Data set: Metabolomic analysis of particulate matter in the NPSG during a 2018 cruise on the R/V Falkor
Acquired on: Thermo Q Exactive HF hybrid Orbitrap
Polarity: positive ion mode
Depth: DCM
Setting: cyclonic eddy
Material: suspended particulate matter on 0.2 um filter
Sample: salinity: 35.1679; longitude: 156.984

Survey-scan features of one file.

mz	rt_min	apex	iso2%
202.108	15.64	4.4e4	-
169.046	15.64	4.0e4	-
153.102	15.64	3.8e4	-
270.012	15.64	3.5e4	-
220.118	15.65	4.2e4	-
132.965	15.65	3.6e4	-
192.138	15.65	3.4e4	-
273.170	15.67	3.3e4	-
95.050	15.70	8.0e4	-
192.102	15.70	4.0e4	-
126.091	15.70	3.4e4	-
269.011	15.72	1.3e5	-
264.181	15.72	4.4e4	-
117.102	15.72	3.7e4	-
140.107	15.72	3.6e4	-
408.259	15.72	3.6e4	-
232.191	15.72	3.4e4	-
304.212	15.76	4.2e4	-
141.014	15.76	4.1e4	-
101.108	15.76	3.7e4	-
107.050	15.76	3.7e4	-
243.159	15.76	3.6e4	-
106.066	15.78	4.0e4	-
261.946	15.78	3.6e4	-
335.189	15.78	3.6e4	-
165.064	15.79	8.1e4	-
283.283	15.81	6.0e4	-
272.149	15.81	4.1e4	-
90.055	15.81	3.9e4	-
294.155	15.81	3.9e4	-
228.131	15.81	3.5e4	-
140.004	15.82	9.1e4	-
217.107	15.82	8.6e4	-
139.087	15.82	4.1e4	-
207.138	15.82	3.8e4	-
376.197	15.82	3.8e4	-
207.102	15.82	3.6e4	-
170.068	15.84	1.0e5	-
215.092	15.84	8.7e4	-
278.211	15.84	4.5e4	-
366.212	15.84	4.2e4	-
138.066	15.84	4.1e4	-
271.008	15.84	4.0e4	-
261.133	15.84	4.0e4	-
390.249	15.84	3.8e4	-
226.021	15.85	7.4e4	-
112.084	15.85	4.5e4	-
286.165	15.85	4.4e4	-
418.243	15.85	4.2e4	-
297.049	15.85	3.8e4	-
378.249	15.85	3.6e4	-
221.008	15.90	3.5e4	-
167.143	15.91	4.2e4	-
277.199	15.91	3.6e4	-
328.978	15.93	4.6e4	-
202.108	15.93	4.3e4	-
191.107	15.93	3.6e4	-
223.097	15.96	3.9e4	-
434.238	15.96	3.4e4	-
241.004	15.99	4.3e4	-
184.075	16.01	3.5e4	-
336.326	16.01	3.4e4	-
285.133	16.04	3.7e4	-
303.959	16.04	3.7e4	-
216.123	16.04	3.6e4	-
299.185	16.04	3.5e4	-
84.081	16.07	4.2e4	-
105.954	16.07	3.8e4	-
259.118	16.08	3.7e4	-
251.164	16.08	3.6e4	-
165.051	16.10	1.3e5	-
280.176	16.10	4.2e4	-
292.139	16.10	3.9e4	-
165.064	16.11	9.4e4	-
138.027	16.11	8.7e4	-
390.212	16.11	4.8e4	-
179.997	16.11	3.9e4	-
117.102	16.11	3.9e4	-
143.107	16.13	3.8e4	-
396.970	16.13	3.8e4	-
228.131	16.13	3.7e4	-
277.199	16.13	3.5e4	-
149.023	16.14	1.9e5	-
297.170	16.14	4.8e4	-
231.123	16.14	4.6e4	-
221.117	16.14	3.7e4	-
286.165	16.14	3.5e4	-
141.014	16.14	3.5e4	-
147.113	16.17	6.0e4	-
128.954	16.19	3.1e5	-
223.096	16.19	3.7e4	-
270.012	16.22	4.1e4	-
184.075	16.22	3.4e4	-
131.082	16.24	3.5e4	-
83.050	16.25	4.1e4	-
272.185	16.27	4.2e4	-
240.022	16.28	8.8e4	-
142.086	16.28	3.4e4	-
83.015	16.31	1.1e5	-
335.189	16.34	3.5e4	-
153.127	16.37	4.2e4	-
331.175	16.37	3.5e4	-
95.050	16.39	8.0e4	-
277.199	16.39	3.5e4	-
132.965	16.39	3.4e4	-
165.064	16.40	7.2e4	-
337.205	16.40	3.9e4	-
224.128	16.40	3.8e4	-
153.102	16.40	3.6e4	-
179.997	16.42	3.7e4	-
247.961	16.42	3.6e4	-
143.067	16.44	4.1e4	-
207.102	16.44	3.8e4	-
94.546	16.48	1.5e5	-
96.056	16.50	3.9e4	-
149.117	16.50	3.9e4	-
437.997	16.50	3.7e4	-
186.944	16.51	2.5e5	-
126.103	16.51	1.2e5	-
130.098	16.51	8.2e4	-
102.067	16.51	5.9e4	-
73.077	16.51	5.8e4	-
244.935	16.51	5.1e4	-
112.062	16.51	4.5e4	-
196.097	16.51	4.0e4	-
261.946	16.51	3.9e4	-
83.086	16.51	3.8e4	-
113.096	16.51	3.7e4	-
285.133	16.51	3.5e4	-
285.030	16.54	4.7e4	-
160.097	16.54	4.4e4	-
338.217	16.54	4.3e4	-
297.049	16.56	3.9e4	-
173.117	16.57	3.7e4	-
143.030	16.57	3.4e4	-
226.107	16.59	3.8e4	-
296.258	16.59	3.4e4	-
335.189	16.59	3.4e4	-
279.159	16.60	4.4e4	-
119.069	16.60	4.3e4	-
207.102	16.60	3.9e4	-
207.073	16.60	3.8e4	-
125.986	16.60	3.7e4	-
295.191	16.60	3.4e4	-
357.098	16.62	3.7e4	-
352.233	16.63	4.2e4	-
223.097	16.63	3.9e4	-
325.201	16.65	4.0e4	-
360.202	16.65	3.8e4	-
140.107	16.65	3.8e4	-
138.066	16.65	3.6e4	-
272.186	16.65	3.5e4	-
273.133	16.66	5.9e4	-
304.212	16.66	4.2e4	-
207.138	16.66	4.0e4	-
272.149	16.66	4.0e4	-
247.960	16.66	4.0e4	-
251.164	16.66	3.8e4	-
287.149	16.66	3.5e4	-
156.983	16.68	4.4e4	-
136.022	16.68	4.3e4	-
313.164	16.68	3.5e4	-
111.067	16.69	3.6e4	-
225.123	16.69	3.5e4	-
226.144	16.69	3.4e4	-
140.997	16.69	3.4e4	-
390.248	16.71	3.7e4	-
158.165	16.71	3.5e4	-
105.066	16.71	3.5e4	-
84.045	16.71	3.5e4	-
277.199	16.73	3.9e4	-
228.131	16.74	4.1e4	-
232.191	16.74	3.5e4	-
249.185	16.74	3.5e4	-
138.055	16.76	3.9e4	-
140.067	16.76	3.6e4	-
115.087	16.77	9.8e4	-
95.050	16.77	7.8e4	-
192.138	16.77	4.0e4	-
191.107	16.77	3.4e4	-
143.067	16.80	4.1e4	-
131.082	16.82	3.5e4	-
243.207	16.82	3.4e4	-
153.102	16.85	3.6e4	-
130.098	16.92	3.8e4	-
437.997	16.92	3.6e4	-
201.039	16.94	1.0e5	-
314.997	16.94	6.7e4	-
192.102	16.94	4.2e4	-
154.005	16.94	3.8e4	-
191.107	16.94	3.6e4	-
141.014	16.94	3.5e4	-
332.170	16.94	3.4e4	-
143.067	16.96	3.7e4	-
366.212	16.96	3.3e4	-
314.002	16.97	6.9e4	-
271.008	16.97	4.1e4	-
212.986	17.00	7.9e4	-
154.948	17.00	3.6e4	-
138.055	17.00	3.4e4	-
